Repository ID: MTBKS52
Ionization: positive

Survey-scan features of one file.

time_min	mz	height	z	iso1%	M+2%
16.74	549.501	4.3e1	-	-	-
16.74	687.653	3.5e1	-	-	-
16.74	385.287	1.9e1	-	-	-
16.74	477.394	1.5e1	-	-	-
16.75	642.592	5.6e1	-	-	-
16.75	589.538	5.2e1	-	-	-
16.75	613.521	3.2e1	-	-	-
16.75	571.473	2.8e1	-	-	-
16.75	102.089	2.0e1	-	-	-
16.75	673.872	1.8e1	-	-	-
16.76	605.556	7.1e1	-	-	-
16.76	577.532	6.4e1	-	-	-
16.76	406.325	6.3e1	-	-	-
16.76	563.521	6.0e1	-	-	-
16.76	508.483	5.6e1	-	-	-
16.76	567.550	5.5e1	-	-	-
16.76	690.678	5.3e1	-	-	-
16.76	661.627	5.0e1	-	-	-
16.76	525.501	4.1e1	-	-	-
16.76	415.267	2.4e1	-	-	-
16.76	486.368	2.1e1	-	-	-
16.76	740.678	2.0e1	-	-	-
16.77	362.925	6.0e1	-	-	-
16.77	523.490	3.8e1	-	-	-
16.77	561.509	3.7e1	-	-	-
16.77	634.862	3.7e1	-	-	-
16.77	599.520	3.7e1	-	-	-
16.77	712.654	3.5e1	-	-	-
16.77	626.542	3.4e1	-	-	-
16.77	531.452	3.1e1	-	-	-
16.77	500.504	2.7e1	-	-	-
16.77	697.632	2.0e1	-	-	-
16.78	635.605	7.3e1	-	-	-
16.78	583.594	5.3e1	-	-	-
16.78	702.676	5.2e1	-	-	-
16.78	718.696	5.1e1	-	-	-
16.78	528.525	3.7e1	-	-	-
16.78	654.573	3.3e1	-	-	-
16.78	685.613	3.2e1	-	-	-
16.78	748.713	3.0e1	-	-	-
16.78	421.333	2.8e1	-	-	-
16.78	713.653	2.8e1	-	-	-
16.78	802.794	2.0e1	-	-	-
16.78	486.502	1.9e1	-	-	-
16.78	553.408	1.1e1	-	-	-
16.79	616.573	7.7e1	-	-	-
16.79	520.481	5.4e1	-	-	-
16.79	688.657	5.1e1	-	-	-
16.79	675.637	4.9e1	-	-	-
16.79	586.519	4.7e1	-	-	-
16.79	670.600	4.5e1	-	-	-
16.79	528.540	3.3e1	-	-	-
16.79	662.649	7.3e1	-	-	-
16.79	595.582	7.0e1	-	-	-
16.79	674.651	6.9e1	-	-	-
16.79	589.545	5.9e1	-	-	-
16.79	549.509	5.2e1	-	-	-
16.79	496.482	4.9e1	-	-	-
16.79	566.878	4.2e1	-	-	-
16.79	734.754	3.9e1	-	-	-
16.79	498.900	3.9e1	-	-	-
16.79	625.518	2.8e1	-	-	-
16.79	326.880	2.4e1	-	-	-
16.79	149.932	2.0e1	-	-	-
16.79	542.443	1.7e1	-	-	-
16.80	391.281	6.8e1	-	-	-
16.80	690.668	5.7e1	-	-	-
16.80	629.567	4.4e1	-	-	-
16.80	611.505	2.5e1	-	-	-
16.80	313.228	2.3e1	-	-	-
16.80	471.320	2.0e1	-	-	-
16.81	591.555	5.6e1	-	-	-
16.81	704.698	3.8e1	-	-	-
16.81	584.497	3.7e1	-	-	-
16.81	129.985	3.5e1	-	-	-
16.81	484.482	3.4e1	-	-	-
16.81	495.460	2.6e1	-	-	-
16.81	470.467	2.4e1	-	-	-
16.81	468.443	2.0e1	-	-	-
16.81	128.953	1.2e1	-	-	-
16.82	589.530	5.4e1	-	-	-
16.82	615.547	5.2e1	-	-	-
16.82	569.574	5.1e1	-	-	-
16.82	691.665	4.4e1	-	-	-
16.82	716.674	4.2e1	-	-	-
16.82	111.016	1.7e1	-	-	-
16.83	631.582	6.5e1	-	-	-
16.83	716.690	4.5e1	-	-	-
16.83	535.488	4.4e1	-	-	-
16.83	712.640	3.9e1	-	-	-
16.83	696.633	3.8e1	-	-	-
16.83	724.665	3.1e1	-	-	-
16.83	698.627	3.0e1	-	-	-
16.83	720.731	2.9e1	-	-	-
16.83	497.489	2.7e1	-	-	-
16.84	672.630	5.8e1	-	-	-
16.84	688.663	5.4e1	-	-	-
16.84	600.534	5.4e1	-	-	-
16.84	572.512	4.4e1	-	-	-
16.84	313.234	1.8e1	-	-	-
16.84	597.603	3.9e1	-	-	-
16.84	399.299	3.7e1	-	-	-
16.84	575.410	2.9e1	-	-	-
16.84	449.362	1.7e1	-	-	-
16.85	647.608	6.9e1	-	-	-
16.85	640.564	4.0e1	-	-	-
16.85	480.438	3.7e1	-	-	-
16.85	627.537	3.6e1	-	-	-
16.85	756.729	2.6e1	-	-	-
16.85	702.857	2.5e1	-	-	-
16.85	768.733	2.5e1	-	-	-
16.86	579.552	6.9e1	-	-	-
16.86	605.573	6.4e1	-	-	-
16.86	671.603	5.0e1	-	-	-
16.86	651.644	4.7e1	-	-	-
16.86	506.461	4.5e1	-	-	-
16.86	521.478	3.8e1	-	-	-
16.86	570.474	2.8e1	-	-	-
16.86	493.455	1.8e1	-	-	-
16.86	170.095	1.7e1	-	-	-
16.87	647.617	6.3e1	-	-	-
16.87	536.158	6.3e1	-	-	-
16.87	541.111	5.5e1	1	41	41
16.87	702.668	5.3e1	-	-	-
16.87	629.557	4.2e1	-	-	-
16.87	694.700	4.0e1	-	-	-
16.87	443.327	3.9e1	-	-	-
16.87	545.462	3.6e1	-	-	-
16.87	639.648	3.0e1	-	-	-
16.87	355.276	2.7e1	-	-	-
16.87	746.755	2.2e1	-	-	-
16.87	619.415	2.0e1	-	-	-
16.87	550.175	1.6e1	-	-	-
16.88	536.152	5.6e1	-	-	-
16.88	585.500	3.9e1	-	-	-
16.88	685.625	3.4e1	-	-	-
16.89	656.600	6.3e1	-	-	-
16.89	614.544	6.1e1	-	-	-
16.89	628.558	5.7e1	-	-	-
16.89	659.607	5.7e1	-	-	-
16.89	587.506	4.4e1	-	-	-
16.89	541.546	3.6e1	-	-	-
16.89	518.464	3.4e1	-	-	-
16.89	537.907	2.9e1	-	-	-
16.89	611.512	2.1e1	-	-	-
16.89	592.799	1.3e1	-	-	-
16.90	577.531	6.3e1	-	-	-
16.90	565.540	5.9e1	-	-	-
16.90	615.553	5.6e1	-	-	-
16.90	546.483	4.7e1	-	-	-
16.90	717.668	3.2e1	-	-	-
16.90	468.453	2.4e1	-	-	-
16.90	725.628	2.0e1	-	-	-
16.90	588.540	7.1e1	-	-	-
16.90	666.664	7.1e1	-	-	-
16.90	688.659	6.8e1	-	-	-
16.90	522.493	6.8e1	-	-	-
16.90	663.641	6.1e1	-	-	-
16.90	512.505	5.4e1	1	42	-
16.90	556.572	5.0e1	-	-	-
16.90	482.451	4.7e1	-	-	-
16.90	486.492	2.1e1	-	-	-
16.90	478.435	2.0e1	-	-	-
16.91	637.631	6.2e1	-	-	-
16.91	547.492	4.8e1	-	-	-
16.91	669.590	4.6e1	-	-	-
16.91	549.501	4.6e1	-	-	-
16.91	627.550	3.2e1	-	-	-
16.91	697.626	3.1e1	-	-	-
16.91	313.222	2.1e1	-	-	-
16.91	385.285	1.9e1	-	-	-
16.92	677.660	4.9e1	-	-	-
16.92	498.489	3.8e1	1	48	-
16.92	737.750	1.9e1	-	-	-
16.92	149.932	1.6e1	-	-	-
16.93	551.518	6.3e1	-	-	-
16.93	563.522	6.2e1	-	-	-
16.93	510.496	5.6e1	-	-	-
16.93	494.461	5.0e1	-	-	-
16.93	514.532	2.9e1	-	-	-
16.93	663.453	2.8e1	-	-	-
16.93	530.456	2.8e1	-	-	-
16.93	754.696	1.8e1	-	-	-
16.93	304.966	1.7e1	-	-	-
16.93	217.104	1.7e1	-	-	-
16.94	692.677	6.6e1	-	-	-
16.94	645.595	5.8e1	-	-	-
16.94	583.583	5.2e1	-	-	-
16.94	391.285	4.7e1	-	-	-
16.94	728.682	3.5e1	-	-	-
16.94	401.933	2.8e1	-	-	-
16.94	557.582	1.7e1	-	-	-
16.95	603.550	6.1e1	-	-	-
16.95	615.541	5.1e1	-	-	-
16.95	655.570	4.0e1	-	-	-
16.95	507.454	2.7e1	-	-	-
16.95	617.568	6.6e1	-	-	-
16.95	522.489	6.3e1	-	-	-
16.95	668.597	4.9e1	-	-	-
16.95	556.562	4.4e1	-	-	-
16.95	626.542	3.9e1	-	-	-
16.95	558.492	3.4e1	-	-	-
16.95	573.510	3.0e1	-	-	-
16.95	530.833	2.7e1	-	-	-
16.95	758.724	2.7e1	-	-	-
16.95	766.714	2.1e1	-	-	-
16.96	524.516	7.5e1	-	-	-
16.96	690.684	5.5e1	-	-	-
16.96	679.658	5.2e1	-	-	-
16.96	399.301	3.9e1	-	-	-
16.96	391.275	3.6e1	-	-	-
16.96	355.282	3.3e1	-	-	-
16.96	715.673	2.7e1	-	-	-
16.96	401.282	1.7e1	-	-	-
16.96	136.021	1.6e1	-	-	-
16.97	581.567	7.3e1	-	-	-
16.97	690.671	6.8e1	-	-	-
16.97	740.666	2.3e1	-	-	-
16.97	301.132	1.5e1	-	-	-
16.98	572.515	5.2e1	-	-	-
16.98	654.597	5.0e1	-	-	-
16.98	712.645	3.1e1	-	-	-
16.98	544.478	3.0e1	-	-	-
16.98	497.484	2.2e1	-	-	-
16.99	714.675	3.6e1	-	-	-
16.99	401.939	3.2e1	-	-	-
16.99	686.437	3.2e1	-	-	-
16.99	691.683	3.2e1	-	-	-
16.99	407.331	2.7e1	-	-	-
16.99	745.737	2.3e1	-	-	-
17.00	770.835	3.8e1	-	-	-
17.00	702.844	3.5e1	-	-	-
17.00	762.786	1.2e1	-	-	-
17.01	338.616	6.5e1	-	-	-
17.01	303.298	3.4e1	-	-	-
17.01	685.424	5.2e1	-	-	-
17.01	689.658	4.2e1	-	-	-
17.01	339.641	3.9e1	-	-	-
17.01	685.633	3.5e1	-	-	-
17.01	732.724	3.5e1	-	-	-
17.02	304.967	1.7e1	-	-	-
17.03	702.681	5.8e1	-	-	-
17.03	627.547	4.7e1	-	-	-
17.03	429.310	2.5e1	-	-	-
17.04	520.479	5.6e1	-	-	-
17.04	671.607	5.1e1	-	-	-
17.04	706.705	4.8e1	-	-	-
17.04	724.665	3.2e1	-	-	-
17.04	514.535	2.5e1	-	-	-
17.04	170.095	1.2e1	-	-	-
17.05	534.490	7.0e1	-	-	-
17.05	577.532	6.1e1	-	-	-
17.05	492.446	3.2e1	-	-	-
17.05	459.334	1.6e1	-	-	-
17.06	669.614	4.8e1	-	-	-
17.06	708.722	4.0e1	-	-	-
17.06	500.512	3.1e1	-	-	-
17.06	326.873	2.9e1	-	-	-
17.06	452.410	2.5e1	-	-	-
17.06	397.302	2.4e1	-	-	-
17.06	780.727	1.9e1	-	-	-
17.06	623.609	7.7e1	-	-	-
17.06	508.472	6.9e1	-	-	-
17.06	663.647	6.5e1	-	-	-
17.06	569.576	5.3e1	-	-	-
17.06	726.672	4.4e1	-	-	-
17.06	683.623	3.7e1	-	-	-
17.06	742.708	3.4e1	-	-	-
17.06	537.901	2.9e1	-	-	-
17.06	711.640	2.7e1	-	-	-
17.06	468.454	2.4e1	-	-	-
17.06	486.494	2.1e1	-	-	-
17.06	1006.747	1.7e1	-	-	-
17.06	463.391	1.5e1	-	-	-
17.07	628.574	7.6e1	-	-	-
17.07	560.503	7.6e1	-	-	-
17.07	643.577	6.8e1	-	-	-
17.07	670.606	6.4e1	-	-	-
17.07	714.666	5.6e1	1	60	-
17.07	694.692	5.5e1	-	-	-
17.07	555.560	4.9e1	-	-	-
17.07	728.675	4.7e1	-	-	-
17.07	521.474	4.4e1	-	-	-
17.08	706.691	5.8e1	-	-	-
17.08	625.634	4.8e1	-	-	-
17.08	527.525	4.3e1	-	-	-
17.08	626.649	3.7e1	-	-	-
17.08	497.480	3.0e1	-	-	-
17.08	464.407	2.4e1	-	-	-
17.08	481.449	2.3e1	-	-	-
17.09	659.601	7.7e1	-	-	-
17.09	577.537	7.6e1	-	-	-
17.09	641.561	4.7e1	-	-	-
17.09	469.914	4.7e1	-	-	-
17.09	533.478	4.6e1	-	-	-
17.09	685.620	4.0e1	-	-	-
17.09	513.501	2.9e1	-	-	-
17.09	103.957	2.8e1	-	-	-
17.10	686.648	7.3e1	-	-	-
17.10	570.571	6.8e1	-	-	-
17.10	496.468	6.4e1	-	-	-
17.10	721.559	5.6e1	-	-	-
17.10	544.488	3.9e1	-	-	-
17.10	571.468	3.1e1	-	-	-
17.10	495.460	2.8e1	-	-	-
17.10	467.416	2.0e1	-	-	-
17.11	532.469	6.4e1	-	-	-
17.11	508.479	6.4e1	-	-	-
17.11	697.624	4.3e1	-	-	-
17.11	689.650	4.1e1	-	-	-
17.11	401.924	3.4e1	-	-	-
17.11	391.288	3.0e1	-	-	-
17.11	102.094	2.6e1	-	-	-
17.11	557.572	2.0e1	-	-	-
17.11	149.929	1.7e1	-	-	-
17.12	614.549	7.7e1	-	-	-
17.12	510.488	7.2e1	-	-	-
17.12	575.517	6.8e1	-	-	-
17.12	512.508	6.8e1	-	-	-
17.12	551.511	6.7e1	-	-	-
17.12	677.657	6.0e1	-	-	-
17.12	584.592	5.7e1	-	-	-
17.12	728.694	5.4e1	-	-	-
17.12	506.462	5.0e1	-	-	-
17.12	493.442	3.3e1	-	-	-
17.12	752.685	2.9e1	-	-	-
17.12	454.426	2.3e1	-	-	-
17.12	462.848	2.1e1	-	-	-
17.12	431.913	1.6e1	-	-	-
17.12	730.689	4.7e1	-	-	-
17.12	129.986	4.5e1	-	-	-
17.12	484.473	4.1e1	-	-	-
17.12	766.706	3.7e1	-	-	-
17.12	507.457	3.6e1	-	-	-
17.12	667.562	3.0e1	-	-	-
17.12	472.476	2.2e1	-	-	-
17.13	553.537	7.4e1	-	-	-
17.13	704.696	7.4e1	-	-	-
17.13	706.702	6.3e1	-	-	-
17.13	547.479	5.0e1	-	-	-
17.13	514.525	4.1e1	-	-	-
17.14	675.635	6.8e1	-	-	-
17.14	561.507	6.0e1	-	-	-
17.14	494.465	4.7e1	-	-	-
17.14	146.980	4.5e1	-	-	-
17.14	598.621	4.3e1	-	-	-
17.14	528.538	4.2e1	-	-	-
17.14	545.465	3.5e1	-	-	-
17.14	583.477	2.7e1	-	-	-
17.14	542.445	1.6e1	-	-	-
17.15	551.525	7.6e1	-	-	-
17.15	686.637	7.2e1	-	-	-
17.15	629.567	6.6e1	-	-	-
17.15	572.511	6.0e1	-	-	-
17.15	466.431	3.7e1	-	-	-
17.16	614.539	7.4e1	-	-	-
17.16	600.538	7.2e1	-	-	-
17.16	704.680	7.1e1	-	-	-
17.16	655.584	5.7e1	-	-	-
17.16	498.494	5.4e1	-	-	-
17.16	492.445	4.6e1	-	-	-
17.16	713.661	4.1e1	-	-	-
17.16	667.676	4.0e1	-	-	-
17.16	722.729	3.8e1	-	-	-
17.16	605.887	3.2e1	-	-	-
17.16	440.419	1.5e1	-	-	-
17.17	702.671	7.4e1	-	-	-
17.17	511.495	4.0e1	-	-	-
17.17	516.441	3.7e1	-	-	-
17.17	729.684	3.4e1	-	-	-
17.17	575.390	3.2e1	-	-	-
17.17	740.697	3.1e1	-	-	-
17.17	313.230	2.4e1	-	-	-
17.17	498.893	7.3e1	-	-	-
17.17	531.378	5.9e1	-	-	-
17.17	583.592	5.2e1	-	-	-
17.17	611.618	4.8e1	-	-	-
17.17	802.768	4.1e1	-	-	-
17.18	628.560	7.3e1	-	-	-
17.18	673.624	7.0e1	-	-	-
17.18	669.600	5.2e1	-	-	-
17.18	544.480	3.9e1	-	-	-
17.18	513.507	3.0e1	-	-	-
17.18	760.759	2.9e1	-	-	-
17.18	485.367	2.2e1	-	-	-
17.18	569.438	2.0e1	-	-	-
17.19	577.541	7.7e1	-	-	-
17.19	601.532	6.6e1	-	-	-
17.19	600.548	6.0e1	-	-	-
17.19	535.489	5.9e1	-	-	-
17.19	518.455	4.6e1	-	-	-
17.19	712.661	4.5e1	-	-	-
17.19	498.485	4.0e1	-	-	-
17.19	479.426	2.6e1	-	-	-
17.20	698.638	5.8e1	-	-	-
17.20	687.653	5.8e1	-	-	-
17.20	671.617	5.8e1	-	-	-
17.20	777.522	5.2e1	1	56	-
17.20	545.472	5.0e1	-	-	-
17.20	523.494	4.8e1	-	-	-
